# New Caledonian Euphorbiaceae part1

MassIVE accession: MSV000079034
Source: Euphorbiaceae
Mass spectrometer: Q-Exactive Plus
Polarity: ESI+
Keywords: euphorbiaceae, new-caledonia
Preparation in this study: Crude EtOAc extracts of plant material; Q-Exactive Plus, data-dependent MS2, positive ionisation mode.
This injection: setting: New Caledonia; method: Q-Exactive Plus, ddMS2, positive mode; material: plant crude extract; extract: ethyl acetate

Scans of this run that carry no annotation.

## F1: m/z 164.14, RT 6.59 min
# Ion m/z  norm. int.
164.1432  100
113.9638  57
72.9376  14
131.9742  14
90.9481  6
99.9483  2
64.0196  2
64.0158  1
107.0856  1
140.9846  1
154.9901  1
115.9430  1
135.1043  1
71.9298  1
100.0247  1

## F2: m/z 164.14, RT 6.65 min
# Ion m/z  norm. int.
164.1432  100
113.9638  57
131.9742  16
72.9376  15
90.9481  6
107.0857  2
133.9534  2
115.9430  1
99.9482  1

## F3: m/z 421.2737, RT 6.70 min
# Ion m/z  norm. int.
241.1218  100
215.1063  66
213.0907  57
95.0858  39
109.1012  27
281.1534  24
227.1063  23
81.0703  22
199.1114  18
149.1322  17
255.1375  16
135.1166  16
93.0701  16
107.0857  16
123.1169  16
267.1373  14
121.1011  12
226.0980  12
147.0439  11
223.1115  11
253.1222  11
263.1421  10
237.1269  10
163.1478  9
207.1739  9
211.1118  9
242.1241  9
189.1637  9
147.1163  8
153.1273  8
67.0546  8
69.0704  7
240.1136  7
177.1632  6
391.2622  6
161.1323  6

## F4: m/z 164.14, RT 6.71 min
# Ion m/z  norm. int.
164.1431  100
113.9637  66
131.9741  17
72.9376  17
90.9480  7
115.9428  2
99.9485  2
154.9900  1

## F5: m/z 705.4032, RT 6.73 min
# Ion m/z  norm. int.
705.4022  100
543.3499  94
544.3535  10
347.0947  7

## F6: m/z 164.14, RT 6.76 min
# Ion m/z  norm. int.
164.1431  100
113.9638  65
131.9741  18
72.9376  16
90.9480  7
99.9482  2
115.9429  2
133.9533  2
107.0857  2
71.9298  1

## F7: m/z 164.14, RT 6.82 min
# Ion m/z  norm. int.
164.1431  100
113.9637  59
131.9741  16
72.9376  16
90.9480  7
115.9429  2
133.9535  2
135.1041  1
99.9480  1
107.0857  1
154.9897  1

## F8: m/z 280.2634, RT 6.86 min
# Ion m/z  norm. int.
81.0703  100
95.0858  98
83.0860  70
109.1014  67
69.0704  64
67.0547  47
121.1014  40
97.1016  39
57.0705  36
123.1167  32
245.2266  32
93.0703  30
133.1014  27
55.0549  26
135.1166  24
147.1165  23
119.0856  21
263.2366  20
161.1320  20
107.0856  19
111.0806  18
149.1322  17
100.0758  17
175.1479  16
111.1171  15
163.1481  15
71.0860  14
79.0548  14
114.0916  13
97.0651  12
105.0696  12
137.1322  7
91.0546  7
280.2630  6
151.1483  6
85.0652  6

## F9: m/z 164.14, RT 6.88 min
# Ion m/z  norm. int.
164.1431  100
113.9637  71
131.9740  18
72.9376  18
90.9480  7
133.9535  2
115.9429  2
107.0857  2
99.9483  2

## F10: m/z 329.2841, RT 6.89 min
# Ion m/z  norm. int.
109.1014  100
95.0857  92
121.1011  92
81.0703  84
107.0856  68
93.0369  66
135.1167  65
175.1480  60
147.1167  57
161.1323  56
133.1010  56
75.0266  55
93.0703  51
119.0855  46
189.1631  43
187.1479  42
149.1320  40
105.0701  39
69.0703  38
203.1797  37
123.1172  35
159.1168  35
163.1480  29
201.1637  29
173.1325  28
97.1013  26
329.2840  26
67.0546  24
57.0705  24
215.1790  20
145.1013  20
113.0964  19
271.2423  19
117.0729  19
83.0859  18
55.0548  18

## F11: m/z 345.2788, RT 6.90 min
# Ion m/z  norm. int.
121.1012  100
95.0859  98
109.1015  86
107.0858  84
135.1169  69
81.0704  68
93.0703  61
133.1009  59
119.0858  59
147.1168  57
161.1321  56
149.1321  50
159.1167  46
99.0443  39
173.1325  36
69.0704  35
145.1010  34
105.0702  34
123.1169  32
125.0963  29
201.1639  25
175.1483  24
163.1475  23
187.1478  14
55.0550  13
109.0646  13
111.0805  12
189.1639  12
171.1167  12
71.0496  12
217.1953  11
199.1478  11
83.0860  11
67.0547  11
79.0546  10
215.1791  10

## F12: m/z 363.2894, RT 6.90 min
# Ion m/z  norm. int.
95.0859  100
99.0443  90
107.0857  84
93.0702  76
149.1322  68
109.1016  63
133.1010  61
81.0703  61
121.1015  56
89.0599  56
135.1170  47
119.0857  41
141.0907  38
147.1169  38
71.0497  37
201.1635  29
161.1323  28
153.0909  27
123.1167  25
123.0806  25
57.0706  25
109.0649  15
145.1012  14
199.1484  13
159.1169  13
105.0698  12
175.1484  12
91.0543  12
97.0652  12
71.0861  11
131.0853  11
187.1482  11
173.1322  10
99.0810  10
67.0548  10
85.1016  10

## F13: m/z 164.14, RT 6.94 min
# Ion m/z  norm. int.
164.1433  100
113.9639  74
131.9742  18
72.9377  17
90.9481  9
64.0682  2
99.9484  2
107.0859  2
115.9433  2
133.9536  2
135.1044  2

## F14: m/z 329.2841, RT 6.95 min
# Ion m/z  norm. int.
81.0704  100
95.0859  72
121.1012  55
107.0857  52
93.0371  49
147.1168  47
109.1013  44
69.0705  40
133.1010  36
123.1170  35
159.1166  33
93.0702  31
135.1165  31
75.0266  30
161.1317  30
119.0858  30
105.0701  30
145.1010  28
173.1330  25
203.1794  24
175.1483  23
189.1636  22
187.1476  21
149.1322  21
57.0705  18
215.1796  16
271.2422  15
163.1482  15
117.0733  14
83.0861  14
329.2839  13
185.1326  13
229.1953  12
67.0546  12
311.2737  11
255.2099  11

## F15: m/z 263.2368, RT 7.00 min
# Ion m/z  norm. int.
95.0858  100
81.0703  99
67.0548  68
109.1014  50
123.1169  24
69.0705  23
83.0859  22
107.0857  21
121.1013  21
93.0702  21
263.2365  17
133.1010  16
245.2262  15
135.1168  14
161.1320  13
79.0546  13
57.0705  13
119.0856  13
147.1166  12
97.1015  12
123.0805  11
175.1480  10
55.0549  10
105.0701  10
137.1325  10
149.1323  9
63.9416  9
91.0546  9
71.0860  8
163.1477  7
97.0651  7
151.1480  7
165.1634  6
85.0653  5
111.0805  5
99.0807  5

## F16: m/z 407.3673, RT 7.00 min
# Ion m/z  norm. int.
95.0859  100
109.1013  55
81.0703  41
121.1012  41
107.0858  38
189.1637  38
149.1324  36
203.1794  31
215.1797  31
257.2260  30
161.1326  28
191.1792  28
407.3662  27
123.1169  27
147.1168  26
135.1168  25
119.0857  25
163.1480  25
217.1949  22
201.1638  21
137.1325  20
175.1483  19
133.1012  19
177.1638  14
159.1169  14
93.0702  14
243.2111  13
64.0578  11
187.1480  11
69.0705  11
105.0702  11
64.0616  9
83.0858  8
269.2257  8
229.1943  8
255.2096  8

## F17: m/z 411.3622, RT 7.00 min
# Ion m/z  norm. int.
95.0859  100
163.1481  81
107.0858  62
121.1013  60
109.1014  50
149.1325  43
189.1637  42
81.0704  40
135.1168  38
203.1796  30
175.1481  30
177.1638  27
161.1324  27
119.0857  26
93.0703  23
133.1012  22
123.1169  21
147.1167  19
187.1481  16
191.1794  15
105.0702  14
63.9744  12
411.3618  12
69.0705  11
201.1640  11
67.0548  10
159.1166  10
83.0860  9
173.1322  9
231.2104  9
179.1429  8
145.1013  8
137.1326  7
215.1801  7
164.1510  6
79.0549  6

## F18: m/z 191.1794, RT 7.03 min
# Ion m/z  norm. int.
191.1794  100
121.1013  89
95.0859  87
135.1168  76
107.0857  52
109.1014  46
69.0704  26
93.0703  25
81.0704  18
149.1322  18
83.0860  15
97.1014  14
133.1010  13
55.0548  11
123.1166  9
163.0273  9
105.0700  8
136.1201  7
57.0706  7
67.0546  4
79.0546  4
131.0850  4
145.1013  4
173.1323  4
105.9630  4
135.0807  3
119.0853  3
163.1118  3
119.0016  3
147.1167  3
61.0112  3
122.1052  3
56.9653  3
111.1173  3
173.0978  2
100.9913  2

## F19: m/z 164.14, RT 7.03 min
# Ion m/z  norm. int.
164.1433  100
113.9639  76
72.9377  20
131.9743  19
90.9481  8
107.0857  2
115.9429  2
89.9403  2
133.9533  2
99.9485  2

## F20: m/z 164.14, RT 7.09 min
# Ion m/z  norm. int.
164.1432  100
113.9638  83
72.9377  22
131.9742  22
90.9481  9
115.9430  2
99.9483  2
133.9535  2

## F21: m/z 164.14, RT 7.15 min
# Ion m/z  norm. int.
164.1433  100
113.9639  77
72.9377  21
131.9742  19
90.9481  9
64.0447  2
133.9536  2
99.9484  2
115.9431  2
107.0858  2

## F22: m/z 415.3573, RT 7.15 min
# Ion m/z  norm. int.
95.0858  100
109.1014  92
121.1013  90
81.0703  87
135.1167  64
107.0858  63
93.0702  52
149.1326  47
147.1167  47
133.1010  46
69.0704  46
119.0859  44
123.1168  39
161.1322  37
159.1167  32
175.1475  29
173.1325  28
105.0698  24
71.0496  22
145.1012  22
189.1636  21
187.1485  21
163.1479  20
83.0857  19
97.1016  18
67.0547  18
57.0704  17
113.0962  17
55.0548  17
89.0600  16
203.1789  16
127.1118  14
201.1637  14
111.1168  8
79.0546  8
231.2108  8

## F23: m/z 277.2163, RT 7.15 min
# Ion m/z  norm. int.
93.0702  100
81.0703  77
107.0858  60
67.0548  60
79.0547  58
95.0858  56
69.0705  56
81.0340  55
277.2165  49
95.0494  47
121.1014  43
133.1011  38
151.1114  36
105.0701  33
109.1014  32
55.0550  31
135.1167  31
147.1170  27
149.1325  27
119.0856  26
91.0544  25
83.0495  22
165.1272  22
83.0860  20
71.0860  20
123.1168  19
57.0704  19
161.1321  18
97.1014  16
125.0959  15
179.1428  9
175.1480  8
109.0650  7
159.1167  7
131.0854  7
111.0802  6

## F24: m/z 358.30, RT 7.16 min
# Ion m/z  norm. int.
57.0342  100
117.0548  71
61.0290  20
118.0582  8
58.0376  5
69.0704  4
83.0859  4
75.0445  3
81.0702  3
97.1015  3
95.0859  2
57.0706  2

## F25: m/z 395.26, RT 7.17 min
# Ion m/z  norm. int.
98.0967  100
311.1168  55
182.1537  16
312.1201  5
81.0704  5
89.0601  5
57.0705  4
95.0859  3
96.0812  3
99.1000  2
107.0858  2
159.1168  2
93.0700  2
69.0704  2
109.1014  2
147.1167  2
85.0650  2
121.1013  2

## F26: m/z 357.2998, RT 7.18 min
# Ion m/z  norm. int.
57.0341  100
117.0547  76
61.0290  22
69.0704  4
75.0446  3
83.0860  3
97.1014  2
57.0705  2

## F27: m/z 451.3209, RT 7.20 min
# Ion m/z  norm. int.
269.1896  100
377.3200  89
163.1478  76
95.0859  68
64.0273  64
81.0704  63
109.1013  57
105.0337  57
93.0703  55
135.1168  51
423.3254  50
147.1167  49
107.0857  49
121.1012  47
251.1790  46
173.1321  41
201.1636  38
133.1010  30
123.1168  29
145.1013  29
159.1170  28
131.0856  28
199.1482  28
149.1324  26
89.0599  24
175.1482  24
297.1846  24
405.3139  23
105.0699  23
161.1327  23
227.1784  23
213.1637  22
193.1225  21
69.0704  21
241.1951  19
269.2241  19

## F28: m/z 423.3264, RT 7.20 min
# Ion m/z  norm. int.
377.3200  100
95.0858  60
121.1013  54
109.1014  51
81.0703  51
163.1480  44
147.1167  43
135.1168  42
423.3250  42
107.0858  39
201.1633  37
93.0702  36
133.1011  34
173.1323  34
123.1169  33
159.1167  33
161.1325  32
269.2260  31
199.1480  28
149.1322  27
105.0701  24
145.1009  24
119.0855  22
213.1638  20
175.1476  19
255.2110  19
241.1953  19
227.1786  19
131.0856  18
187.1484  17
378.3238  17
69.0704  15
171.1163  14
229.1954  14
185.1325  14
215.1784  13

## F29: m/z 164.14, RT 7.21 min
# Ion m/z  norm. int.
164.1432  100
113.9638  75
72.9376  21
131.9742  20
90.9480  8
99.9483  2
107.0857  2
133.9535  2

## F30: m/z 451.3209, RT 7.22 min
# Ion m/z  norm. int.
269.1898  100
95.0858  91
81.0704  85
163.1479  82
377.3199  78
109.1013  74
93.0702  66
107.0857  65
121.1012  64
251.1797  52
147.1166  50
135.1169  46
378.3222  44
173.1322  43
123.1168  40
133.1009  37
89.0600  35
201.1639  33
105.0701  31
199.1482  31
149.1323  31
145.1011  30
119.0857  29
270.1931  28
423.3250  28
193.1221  27
161.1324  26
105.0337  25
175.1481  23
424.3275  22
159.1168  21
241.1955  20
69.0702  19
187.1485  19
405.3144  19
57.0705  18

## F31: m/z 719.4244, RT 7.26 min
# Ion m/z  norm. int.
719.4232  100
441.2353  18
370.1987  8
63.9094  6
442.2392  2
94.0267  2
301.1786  1
163.0477  1
107.0858  1
95.0857  1
371.2019  1

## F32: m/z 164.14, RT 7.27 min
# Ion m/z  norm. int.
164.1433  100
113.9639  78
72.9377  20
131.9742  19
90.9481  9
107.0858  2
99.9483  2
133.9535  2
115.9430  2

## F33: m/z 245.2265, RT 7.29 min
# Ion m/z  norm. int.
245.2265  100
189.1638  51
175.1482  48
163.1481  41
109.1015  36
95.0860  35
149.1325  33
123.1170  30
121.1014  28
135.1169  28
161.1326  26
107.0859  24
203.1796  23
81.0704  22
119.0857  19
147.1168  18
133.1013  17
69.0705  17
83.0861  16
137.1326  13
93.0703  10
105.0702  10
57.0706  8
97.1016  8
55.0549  6
190.1674  5
176.1519  4
177.1636  4
67.0549  4
164.1515  4
151.1481  3
150.1358  3
162.1361  2
91.0547  2
212.8793  2
204.1829  2

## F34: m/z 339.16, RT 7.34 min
# Ion m/z  norm. int.
191.0008  100
176.9852  53
187.0058  34
205.0165  29
171.0107  24
159.0109  23
189.0054  21
173.0266  20
172.9902  20
201.0215  19
169.0319  18
185.0268  17
203.0009  16
132.9955  16
227.0365  14
144.9955  14
156.9957  12
183.0468  12
174.9899  11
155.0160  11
190.0089  10
167.0158  10
213.0221  10
181.0318  10
241.0524  8
217.0161  8
211.0058  8
231.0313  7
199.0420  7
195.0472  7
185.0104  7
187.0409  7
188.9856  7
142.9799  6
184.9905  6
168.9955  6

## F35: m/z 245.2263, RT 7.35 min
# Ion m/z  norm. int.
245.2262  100
189.1636  51
175.1480  48
95.0859  44
109.1014  42
163.1480  40
149.1324  36
121.1013  34
161.1323  34
147.1167  33
135.1167  32
123.1169  31
107.0858  29
133.1013  28
81.0703  28
119.0856  25
105.0701  20
203.1793  20
69.0705  18
137.1324  17
93.0701  15
83.0860  14
63.9815  13
57.0706  12
97.1015  9
55.0548  8
67.0548  8
79.0546  6
91.0545  6
212.8786  5
235.8953  5
151.1478  5
177.1633  5
240.8747  5
190.1673  4
117.9596  4

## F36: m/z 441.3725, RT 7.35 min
# Ion m/z  norm. int.
95.0859  100
109.1014  96
121.1013  74
107.0858  65
177.1637  56
135.1169  52
81.0704  49
133.1013  48
147.1167  46
123.1170  40
127.1119  38
201.1637  36
203.1794  36
149.1325  34
119.0857  33
161.1323  31
159.1166  29
189.1635  28
93.0703  27
175.1481  26
69.0705  23
215.1793  22
187.1481  22
137.1324  21
105.0702  21
173.1324  20
83.0860  18
64.0726  18
145.1012  17
163.1482  15
229.1949  14
191.1794  12
185.1322  12
227.1786  12
125.0963  11
111.1172  11

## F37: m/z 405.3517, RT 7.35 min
# Ion m/z  norm. int.
95.0859  100
201.1636  57
405.3514  54
189.1636  52
109.1014  51
215.1793  43
107.0858  36
119.0857  32
133.1013  31
159.1167  30
121.1013  30
203.1793  29
81.0703  28
147.1167  25
161.1323  23
163.1481  20
135.1168  20
187.1480  19
173.1324  18
175.1480  18
123.1170  17
217.1951  16
145.1012  15
149.1324  15
93.0703  14
105.0701  13
229.1947  13
255.2104  12
243.2110  11
137.1324  11
267.2110  10
241.1949  9
213.1633  9
69.0705  8
177.1636  8
191.1795  8

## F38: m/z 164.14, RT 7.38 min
# Ion m/z  norm. int.
164.1432  100
113.9638  69
72.9376  19
131.9742  18
90.9480  7
107.0858  3
133.9534  2
154.9900  2
99.9483  2
115.9430  1

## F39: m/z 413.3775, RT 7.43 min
# Ion m/z  norm. int.
159.1167  100
81.0703  77
95.0858  70
69.0704  54
133.1012  49
109.1013  47
173.1323  47
147.1167  45
105.0701  44
121.1011  42
395.3670  41
57.0706  39
161.1323  38
107.0858  37
145.1012  35
71.0861  35
135.1167  33
83.0860  32
93.0702  29
213.1633  29
119.0856  28
149.1322  27
123.1169  26
85.1016  26
97.1016  25
187.1480  22
255.2105  22
131.0854  22
201.1636  21
413.3763  20
55.0549  20
111.1168  20
175.1483  20
67.0547  19
199.1481  18
227.1795  14

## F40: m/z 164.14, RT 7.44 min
# Ion m/z  norm. int.
164.1433  100
113.9639  64
72.9377  19
131.9742  18
90.9481  7
99.9482  2
107.0858  2
154.9901  2
115.9432  2
133.9534  2
135.1044  1
